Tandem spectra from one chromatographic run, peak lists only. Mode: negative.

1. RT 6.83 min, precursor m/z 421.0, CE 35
#mass/charge  int
402.8  80
191.0  1000

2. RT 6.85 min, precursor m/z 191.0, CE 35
#mass/charge  int
172.9  313
112.0  52
110.9  1000

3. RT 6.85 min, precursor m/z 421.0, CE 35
#mass/charge  int
402.8  83
190.9  1000

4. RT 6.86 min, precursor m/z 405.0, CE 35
#mass/charge  int
386.9  115
192.0  50
190.9  1000

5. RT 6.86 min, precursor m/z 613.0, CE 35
#mass/charge  int
420.9  1000

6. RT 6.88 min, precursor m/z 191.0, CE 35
#mass/charge  int
172.8  342
112.0  52
111.0  1000

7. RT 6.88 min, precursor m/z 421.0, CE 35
#mass/charge  int
402.8  77
190.9  1000

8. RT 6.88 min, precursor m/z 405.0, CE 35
#mass/charge  int
386.9  136
192.0  55
191.0  1000

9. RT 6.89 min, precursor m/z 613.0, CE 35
#mass/charge  int
420.9  1000

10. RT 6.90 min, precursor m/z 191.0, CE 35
#mass/charge  int
172.9  381
112.0  66
110.9  1000

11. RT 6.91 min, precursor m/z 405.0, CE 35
#mass/charge  int
386.8  127
192.0  70
190.9  1000

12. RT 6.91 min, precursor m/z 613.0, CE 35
#mass/charge  int
420.8  1000

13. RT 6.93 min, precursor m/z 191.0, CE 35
#mass/charge  int
172.9  347
112.0  57
110.9  1000

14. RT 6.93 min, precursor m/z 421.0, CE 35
#mass/charge  int
402.8  96
190.9  1000

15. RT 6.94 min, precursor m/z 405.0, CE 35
#mass/charge  int
386.9  140
191.9  72
190.9  1000

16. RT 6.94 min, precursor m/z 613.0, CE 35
#mass/charge  int
421.9  42
420.9  1000

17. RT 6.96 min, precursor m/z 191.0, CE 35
#mass/charge  int
172.9  360
112.0  59
110.9  1000

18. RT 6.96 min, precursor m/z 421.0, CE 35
#mass/charge  int
402.8  95
316.8  41
190.9  1000

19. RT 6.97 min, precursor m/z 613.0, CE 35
#mass/charge  int
421.9  51
420.8  1000

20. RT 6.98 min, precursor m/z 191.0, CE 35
#mass/charge  int
172.9  337
111.9  48
110.9  1000

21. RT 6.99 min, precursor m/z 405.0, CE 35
#mass/charge  int
386.8  144
191.9  71
190.9  1000

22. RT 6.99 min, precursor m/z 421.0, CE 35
#mass/charge  int
402.8  92
317.0  46
191.0  1000

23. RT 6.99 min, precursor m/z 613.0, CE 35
#mass/charge  int
422.0  50
420.9  1000

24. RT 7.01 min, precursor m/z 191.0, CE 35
#mass/charge  int
172.9  315
111.9  57
110.9  1000

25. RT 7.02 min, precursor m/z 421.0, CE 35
#mass/charge  int
402.8  97
316.8  43
190.9  1000

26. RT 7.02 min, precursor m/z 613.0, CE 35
#mass/charge  int
421.9  65
420.8  1000

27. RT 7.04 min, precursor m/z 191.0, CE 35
#mass/charge  int
172.8  385
111.9  46
110.9  1000

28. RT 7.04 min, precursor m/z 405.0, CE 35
#mass/charge  int
386.8  122
192.0  50
190.9  1000

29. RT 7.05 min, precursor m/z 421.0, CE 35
#mass/charge  int
402.9  102
317.0  43
191.0  1000

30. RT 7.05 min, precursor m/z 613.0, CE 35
#mass/charge  int
421.8  70
420.8  1000

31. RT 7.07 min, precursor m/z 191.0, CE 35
#mass/charge  int
173.0  356
112.0  61
110.9  1000

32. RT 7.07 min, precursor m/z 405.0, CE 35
#mass/charge  int
386.9  153
192.0  69
190.9  1000

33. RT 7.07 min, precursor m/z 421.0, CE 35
#mass/charge  int
402.8  119
317.0  49
191.0  1000

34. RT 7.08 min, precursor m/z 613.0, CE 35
#mass/charge  int
421.9  76
420.8  1000

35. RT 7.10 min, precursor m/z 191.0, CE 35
#mass/charge  int
172.9  344
111.9  60
110.9  1000

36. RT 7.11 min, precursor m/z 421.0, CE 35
#mass/charge  int
402.8  141
316.9  47
191.0  1000

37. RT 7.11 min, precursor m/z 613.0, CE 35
#mass/charge  int
421.9  67
420.8  1000

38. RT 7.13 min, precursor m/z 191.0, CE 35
#mass/charge  int
172.9  399
112.0  53
110.9  1000

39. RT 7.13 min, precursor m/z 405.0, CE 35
#mass/charge  int
386.9  124
192.0  69
190.9  1000

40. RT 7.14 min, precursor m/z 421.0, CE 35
#mass/charge  int
402.8  145
316.9  60
191.0  1000

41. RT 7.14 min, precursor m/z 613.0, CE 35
#mass/charge  int
478.9  51
477.9  42
422.1  76
420.9  1000

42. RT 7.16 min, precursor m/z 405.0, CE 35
#mass/charge  int
387.0  125
192.0  65
190.9  1000

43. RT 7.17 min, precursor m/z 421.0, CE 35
#mass/charge  int
402.9  139
316.8  73
190.9  1000

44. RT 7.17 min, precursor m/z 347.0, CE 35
#mass/charge  int
329.0  131
304.1  150
301.9  44
207.0  140
192.0  63
190.9  1000
111.0  66

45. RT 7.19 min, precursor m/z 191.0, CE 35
#mass/charge  int
172.9  412
112.0  55
110.9  1000

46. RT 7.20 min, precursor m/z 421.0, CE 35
#mass/charge  int
402.8  131
316.9  66
190.9  1000
173.0  43

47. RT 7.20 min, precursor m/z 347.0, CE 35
#mass/charge  int
328.9  113
304.0  136
301.9  50
207.0  136
192.0  64
190.9  1000
133.0  44
111.0  42

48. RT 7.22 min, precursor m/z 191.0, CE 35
#mass/charge  int
172.9  450
112.0  52
110.9  1000

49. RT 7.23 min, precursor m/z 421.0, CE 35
#mass/charge  int
402.8  143
317.0  57
191.0  1000

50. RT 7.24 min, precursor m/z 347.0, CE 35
#mass/charge  int
329.0  101
304.0  191
301.9  43
206.9  162
192.0  73
190.9  1000
133.0  47

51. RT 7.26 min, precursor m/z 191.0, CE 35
#mass/charge  int
173.0  522
112.0  58
110.9  1000

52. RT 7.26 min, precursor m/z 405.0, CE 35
#mass/charge  int
386.9  104
191.9  51
190.9  1000
173.1  45

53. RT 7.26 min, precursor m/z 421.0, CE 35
#mass/charge  int
402.8  185
192.1  46
191.0  1000

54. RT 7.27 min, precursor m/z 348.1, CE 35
#mass/charge  int
330.8  70
328.9  111
305.1  52
304.0  671
290.9  67
244.8  65
207.0  583
192.0  58
191.0  1000
111.0  51

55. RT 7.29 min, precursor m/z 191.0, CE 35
#mass/charge  int
172.8  460
112.0  56
110.9  1000

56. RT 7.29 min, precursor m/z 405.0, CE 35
#mass/charge  int
386.9  135
359.9  51
192.0  66
190.9  1000
172.9  51

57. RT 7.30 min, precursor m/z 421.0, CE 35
#mass/charge  int
402.9  162
316.8  61
192.0  40
190.9  1000

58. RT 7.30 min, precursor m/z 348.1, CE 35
#mass/charge  int
330.9  70
328.9  117
305.0  47
304.0  680
302.8  54
290.9  47
244.8  70
207.0  671
192.0  67
191.0  1000

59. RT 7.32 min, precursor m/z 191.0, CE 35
#mass/charge  int
172.9  531
111.9  48
110.9  1000

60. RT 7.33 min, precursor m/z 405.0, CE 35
#mass/charge  int
386.8  138
359.9  61
192.0  61
191.0  1000
173.0  47

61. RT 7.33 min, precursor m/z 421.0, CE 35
#mass/charge  int
402.8  182
323.0  52
317.0  61
192.1  58
191.0  1000
172.9  41

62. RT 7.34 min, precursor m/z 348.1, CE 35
#mass/charge  int
331.0  81
328.9  116
305.1  55
304.0  743
302.8  42
290.8  79
244.9  67
207.0  726
192.0  52
190.9  1000

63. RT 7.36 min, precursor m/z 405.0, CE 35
#mass/charge  int
387.0  141
359.9  63
191.9  80
191.0  1000
173.1  42

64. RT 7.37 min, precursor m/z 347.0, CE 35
#mass/charge  int
328.9  87
304.0  203
301.9  62
207.0  207
191.9  69
191.0  1000
133.0  55

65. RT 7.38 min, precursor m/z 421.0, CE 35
#mass/charge  int
403.9  49
402.9  200
385.0  49
375.9  45
323.0  82
316.8  84
191.9  50
190.9  1000
173.0  45

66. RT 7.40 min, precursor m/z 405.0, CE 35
#mass/charge  int
386.9  168
359.8  70
358.9  43
320.9  52
192.1  47
191.0  1000
172.9  64

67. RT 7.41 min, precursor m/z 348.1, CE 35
#mass/charge  int
331.0  66
328.9  103
305.0  63
304.0  740
303.1  53
290.9  60
245.0  43
207.0  737
192.0  73
190.9  1000

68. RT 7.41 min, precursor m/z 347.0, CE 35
#mass/charge  int
328.9  102
304.1  265
301.9  56
207.0  267
191.9  72
190.9  1000
173.1  46
133.0  53
111.0  42

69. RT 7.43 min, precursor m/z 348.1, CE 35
#mass/charge  int
331.0  71
328.9  121
305.1  65
304.0  788
302.8  58
290.9  70
245.0  62
207.0  774
191.9  76
190.9  1000

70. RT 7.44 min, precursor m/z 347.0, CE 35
#mass/charge  int
328.8  125
304.0  316
301.9  48
206.9  325
192.0  44
191.0  1000
132.9  56
111.0  42

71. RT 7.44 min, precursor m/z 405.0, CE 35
#mass/charge  int
386.9  121
359.8  59
359.0  42
321.1  53
231.1  56
192.0  62
191.0  1000

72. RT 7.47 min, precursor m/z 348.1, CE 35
#mass/charge  int
330.8  83
328.9  118
305.0  52
304.0  704
290.8  86
244.9  45
207.0  656
191.9  73
191.0  1000
172.9  50

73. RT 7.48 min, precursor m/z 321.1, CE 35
#mass/charge  int
304.0  58
302.9  1000
275.9  52
274.9  233
261.0  97
211.0  88
175.1  234

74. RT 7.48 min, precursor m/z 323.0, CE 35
#mass/charge  int
304.9  60
303.9  159
280.0  329
277.9  44
276.9  46
276.1  50
238.9  92
211.9  59
210.9  1000
97.0  90

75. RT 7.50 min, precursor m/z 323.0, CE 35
#mass/charge  int
304.9  68
303.8  154
288.0  47
280.0  377
244.0  40
238.9  66
211.9  48
211.0  1000
96.9  111

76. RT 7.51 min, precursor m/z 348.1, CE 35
#mass/charge  int
330.9  82
329.0  153
305.1  71
304.0  860
302.9  65
291.0  114
207.0  794
192.0  78
190.9  1000
172.9  51

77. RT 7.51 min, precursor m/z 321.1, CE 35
#mass/charge  int
304.0  78
302.9  1000
288.0  42
275.9  59
274.9  183
260.9  70
211.0  70
174.9  284

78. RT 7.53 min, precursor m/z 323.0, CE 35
#mass/charge  int
303.9  162
279.9  317
238.9  56
212.0  60
210.9  1000
150.9  45
97.0  103

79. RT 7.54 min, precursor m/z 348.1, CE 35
#mass/charge  int
330.9  89
329.0  92
305.0  57
304.0  828
290.9  118
288.9  59
207.0  750
192.0  84
191.0  1000
173.0  47

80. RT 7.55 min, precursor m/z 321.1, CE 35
#mass/charge  int
304.0  73
302.9  1000
275.8  49
274.9  148
260.9  69
211.0  70
175.0  271

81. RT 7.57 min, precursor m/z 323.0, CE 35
#mass/charge  int
303.9  136
281.0  43
279.9  354
277.2  42
238.9  44
211.9  54
210.9  1000
151.0  47
138.9  49
96.9  116

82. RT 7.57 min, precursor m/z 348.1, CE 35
#mass/charge  int
331.0  101
328.9  119
305.1  53
304.0  917
303.1  64
290.9  121
289.0  55
207.0  814
192.0  80
191.0  1000

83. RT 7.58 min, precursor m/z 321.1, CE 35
#mass/charge  int
304.0  99
302.9  1000
276.9  45
275.8  50
274.9  156
260.9  63
211.0  76
175.0  221

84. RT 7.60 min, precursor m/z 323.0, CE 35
#mass/charge  int
305.0  49
303.9  121
281.0  41
280.0  294
238.8  55
211.9  48
211.0  1000
96.9  108

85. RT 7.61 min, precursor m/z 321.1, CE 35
#mass/charge  int
304.0  79
302.9  1000
275.9  57
275.0  122
260.9  63
211.0  47
175.0  224

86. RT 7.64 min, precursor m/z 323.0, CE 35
#mass/charge  int
305.0  60
303.9  131
280.0  333
244.0  42
238.9  59
212.0  52
210.9  1000
96.8  116

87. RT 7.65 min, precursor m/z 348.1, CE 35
#mass/charge  int
330.9  99
329.0  121
305.0  58
304.1  908
290.9  112
289.0  66
206.9  919
192.0  58
191.0  1000
173.1  61

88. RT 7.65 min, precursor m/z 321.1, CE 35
#mass/charge  int
303.9  71
302.9  1000
275.9  79
275.0  117
260.9  77
210.9  60
174.9  240

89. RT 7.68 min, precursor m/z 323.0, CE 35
#mass/charge  int
304.9  62
303.9  215
280.0  315
244.2  59
238.9  78
212.0  53
210.9  1000
150.9  45
96.9  99

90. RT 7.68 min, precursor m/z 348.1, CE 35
#mass/charge  int
330.9  103
328.9  97
304.9  73
304.0  968
290.9  112
289.0  65
206.9  920
192.0  61
191.0  1000
173.1  52

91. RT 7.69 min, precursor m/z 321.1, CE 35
#mass/charge  int
304.1  49
302.9  1000
275.9  53
274.9  96
260.9  89
210.9  63
175.0  262

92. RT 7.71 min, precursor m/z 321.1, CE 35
#mass/charge  int
304.1  61
302.9  1000
276.0  59
275.0  106
260.9  72
210.9  74
174.9  236

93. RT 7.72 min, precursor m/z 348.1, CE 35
#mass/charge  int
330.9  114
328.9  112
305.1  85
304.0  892
302.8  84
290.9  123
288.9  55
207.0  920
192.0  62
190.9  1000

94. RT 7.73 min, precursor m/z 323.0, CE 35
#mass/charge  int
304.9  86
303.9  361
288.0  86
280.0  343
277.0  65
244.1  78
239.0  190
211.9  71
210.9  1000
96.9  72

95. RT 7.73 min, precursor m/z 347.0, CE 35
#mass/charge  int
329.0  105
304.0  402
207.0  344
192.0  70
190.9  1000
173.0  54
110.9  41

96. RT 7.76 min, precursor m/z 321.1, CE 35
#mass/charge  int
303.9  64
302.9  1000
275.9  63
275.1  120
260.9  82
244.1  42
211.0  118
174.9  258

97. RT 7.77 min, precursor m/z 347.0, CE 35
#mass/charge  int
328.9  118
311.0  48
304.1  373
207.0  403
192.0  58
190.9  1000
173.0  68

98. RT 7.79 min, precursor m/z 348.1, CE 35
#mass/charge  int
330.8  101
328.9  96
305.1  57
304.0  898
291.0  97
288.9  61
207.0  869
192.0  53
191.0  1000
172.9  56

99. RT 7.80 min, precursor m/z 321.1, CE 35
#mass/charge  int
304.0  112
302.9  1000
276.9  41
275.9  69
275.0  151
260.9  134
211.1  233
175.0  307

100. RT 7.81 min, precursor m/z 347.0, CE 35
#mass/charge  int
328.8  99
311.1  41
304.1  453
206.9  450
192.1  73
191.0  1000
173.0  60

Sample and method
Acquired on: Thermo Scientific LTQ FT
Accession: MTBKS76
